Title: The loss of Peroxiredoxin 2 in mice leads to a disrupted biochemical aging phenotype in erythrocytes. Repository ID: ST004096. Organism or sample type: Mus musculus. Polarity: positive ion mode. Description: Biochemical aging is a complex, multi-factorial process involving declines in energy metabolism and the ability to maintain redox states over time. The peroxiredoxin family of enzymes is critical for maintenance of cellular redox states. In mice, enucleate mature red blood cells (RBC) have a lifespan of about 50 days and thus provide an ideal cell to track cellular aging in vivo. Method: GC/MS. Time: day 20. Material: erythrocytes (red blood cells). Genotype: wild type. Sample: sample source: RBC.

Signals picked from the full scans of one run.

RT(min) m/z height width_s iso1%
4.75 63.1 1.6e6 1 -
4.75 126.2 1.3e6 1 -
4.75 99.1 1.2e6 1 -
4.75 196.4 1.2e6 1 -
4.75 270.2 1.1e6 1 19
4.75 83.1 9.9e5 1 -
4.75 100.1 9.7e5 1 -
4.75 149.1 8.9e5 1 10
4.75 119.3 8.4e5 1 -
4.75 107.1 7.7e5 1 -
4.75 68.1 7.2e5 1 -
4.75 50.4 6.9e5 1 -
4.75 81.0 6.9e5 1 -
4.75 104.0 5.7e5 1 -
4.75 195.4 5.7e5 1 -
4.75 97.1 5.1e5 1 -
4.75 194.6 4.5e5 1 -
4.75 135.1 4.3e5 1 8
4.75 61.1 4.2e5 1 -
4.75 60.1 4.0e5 1 -
4.75 82.2 3.7e5 1 -
4.75 96.2 3.7e5 1 -
4.75 269.2 3.6e5 1 -
4.75 62.1 3.2e5 2 -
4.75 90.1 3.1e5 1 -
4.75 51.2 3.1e5 1 -
4.75 64.0 3.0e5 1 -
4.75 118.9 5.2e5 1 -
4.76 116.1 8.4e6 1 11
4.76 147.1 1.9e6 1 17
4.76 190.2 6.0e5 1 -
4.76 115.2 5.2e5 2 -
4.78 170.2 4.4e5 1 -
4.84 86.2 4.4e5 1 -
4.86 81.2 8.1e5 1 -
4.86 59.1 4.9e5 1 -
4.86 91.0 3.2e5 2 14
4.87 75.0 1.4e6 1 -
4.87 67.1 1.3e6 1 9
4.87 55.1 1.3e6 1 -
4.87 82.1 1.3e6 1 -
4.87 83.2 4.3e5 1 13
4.87 70.1 3.3e5 1 -
4.89 72.1 4.6e5 2 -
4.89 144.2 4.1e5 1 -
4.89 73.0 3.2e6 2 11
4.89 143.1 2.1e6 1 -
4.89 70.1 4.0e5 2 -
4.89 188.2 3.9e5 2 19
4.89 56.1 3.2e5 1 -
4.90 195.2 9.4e5 1 10
4.92 102.1 1.7e6 1 -
4.92 147.1 1.1e6 2 -
5.02 73.0 2.5e6 2 -
5.02 188.2 5.6e5 1 18
5.02 130.2 5.4e5 1 -
5.02 174.1 3.6e5 1 15
5.02 74.1 3.4e5 2 -
5.04 267.1 4.2e5 1 21
5.04 355.0 3.1e5 2 38
5.08 100.1 3.1e5 1 -
5.09 158.2 6.7e5 1 18
5.09 116.1 3.5e5 1 -
5.10 86.1 1.2e6 1 12
5.11 72.2 3.4e5 3 -
5.13 191.2 5.8e5 1 -
5.23 73.0 1.9e6 2 -
5.31 281.2 3.1e5 1 25
5.32 92.1 2.1e6 1 11
5.32 148.2 1.1e6 1 19
5.32 147.1 1.0e6 2 -
5.33 91.1 3.8e6 1 -
5.33 65.1 4.7e5 1 -
5.33 77.0 4.6e5 2 -
5.40 241.0 3.6e5 1 14
5.43 73.0 6.1e6 1 10
5.43 221.1 2.3e6 1 -
5.43 147.1 9.8e5 2 20
5.43 248.1 9.0e5 1 24
5.43 225.1 8.6e5 1 17
5.43 222.1 6.3e5 1 -
5.43 336.2 5.5e5 1 36
5.43 151.1 4.1e5 2 17
5.43 223.1 3.5e5 1 -
5.43 72.1 5.8e5 1 -
5.43 77.0 3.9e5 3 -
5.46 126.1 6.2e5 2 12
5.46 71.1 3.4e5 2 -
5.56 220.6 5.7e5 2 -
5.57 225.1 2.1e6 1 22
5.57 248.1 9.4e5 1 29
5.57 205.1 3.6e5 1 -
5.57 72.2 3.4e5 3 -
5.57 73.0 6.3e6 1 8
5.57 221.1 3.8e6 1 25
5.57 207.1 8.9e5 3 22
5.57 77.0 6.6e5 1 -
5.57 224.1 3.7e5 1 -
5.57 100.1 3.7e5 1 14
5.63 198.2 1.5e6 1 14
5.64 103.0 8.7e5 1 -
5.64 72.0 8.3e5 2 -
5.64 192.1 6.9e5 2 23
5.64 133.1 3.5e5 1 -
5.64 73.0 7.6e6 2 7
5.64 147.1 3.4e6 1 18
5.64 151.1 8.4e5 1 -
5.64 77.0 7.1e5 2 -
5.64 174.1 7.1e5 1 -
5.64 146.1 3.5e5 2 -
5.65 281.1 3.2e5 1 -
5.70 100.1 5.2e5 1 -
5.80 211.1 8.2e5 1 18
5.82 72.2 3.3e5 2 -
5.82 73.0 2.2e6 1 10
5.82 174.2 2.6e6 1 17
5.97 147.1 1.9e6 2 20
5.97 146.3 4.4e5 1 -
5.97 171.2 3.3e5 1 -
5.98 189.2 9.0e5 1 18
6.03 192.2 3.2e5 2 21
6.13 100.1 8.1e5 2 10
6.13 100.2 9.9e5 2 8
6.14 170.2 5.0e5 1 9
6.16 201.2 3.1e5 1 13
6.19 296.4 2.1e6 1 -
6.19 295.3 1.2e6 1 -
6.19 312.9 1.1e6 1 -
6.19 299.0 1.2e8 1 24
6.19 73.0 4.3e7 1 8
6.19 314.1 1.4e7 1 21
6.19 283.1 6.7e6 1 25
6.19 207.1 5.8e6 1 22
6.19 211.0 5.7e6 1 17
6.19 193.0 4.1e6 1 24
6.19 191.0 3.9e6 1 -
6.19 297.2 3.4e6 2 -
6.19 225.1 3.1e6 1 19
6.19 135.0 2.4e6 1 16
6.19 131.0 2.0e6 1 -
6.19 115.0 1.5e6 1 -
6.19 295.8 1.4e6 1 -
6.19 205.2 1.4e6 1 -
6.19 59.1 1.3e6 1 -
6.19 192.1 1.3e6 1 -
6.19 181.0 1.2e6 1 20
6.19 119.0 1.1e6 1 -
6.19 71.1 1.1e6 1 -
6.19 206.1 9.4e5 1 -
6.19 210.1 9.1e5 1 -
6.19 132.1 8.1e5 1 -
6.19 137.0 7.9e5 1 13
6.19 294.8 7.8e5 2 -
6.19 120.9 7.8e5 1 -
6.19 221.1 6.9e5 1 -
6.19 269.0 6.6e5 1 27
6.19 293.9 6.4e5 2 -
6.19 151.1 5.9e5 1 20
6.19 179.0 5.3e5 1 -
6.19 165.1 5.3e5 1 -
6.19 282.0 5.1e5 1 -
6.19 267.0 5.0e5 1 -
6.19 190.1 4.9e5 1 -
6.19 167.0 4.5e5 1 14
6.19 116.1 4.3e5 1 -
6.19 57.1 4.1e5 1 -
6.19 293.1 3.7e5 1 -
6.19 61.1 3.6e5 1 -
6.19 253.1 3.3e5 1 -
6.19 118.2 3.2e5 1 -
6.19 120.1 3.1e5 1 -
6.19 204.1 3.0e5 2 -
6.20 133.0 7.6e6 1 18
6.20 147.1 4.7e6 1 15
6.20 91.0 3.8e6 1 -
6.20 297.0 3.7e6 2 -
6.20 92.1 2.9e6 1 12
6.20 189.1 1.5e6 1 -
6.20 77.1 1.2e6 1 -
6.20 162.2 9.8e5 1 -
6.20 117.0 8.7e5 1 -
6.20 103.0 7.9e5 1 -
6.20 105.0 7.3e5 1 -
6.20 177.1 6.0e5 1 -
6.20 292.6 4.3e5 2 -
6.20 183.0 4.2e5 1 14
6.20 311.9 3.8e5 1 -
6.20 281.1 3.8e5 1 -
6.20 58.1 3.7e5 1 -
6.20 65.1 3.7e5 1 -
6.20 104.0 3.6e5 1 -
6.20 89.1 3.5e5 1 -
6.20 76.2 3.5e5 1 -
6.20 255.0 3.1e5 1 27
6.20 146.1 4.3e5 3 -
6.22 70.1 5.8e5 1 -
6.22 127.1 5.1e5 1 -
6.22 69.1 3.0e5 2 -
6.24 170.2 3.3e5 1 -
6.41 73.0 2.0e6 2 10
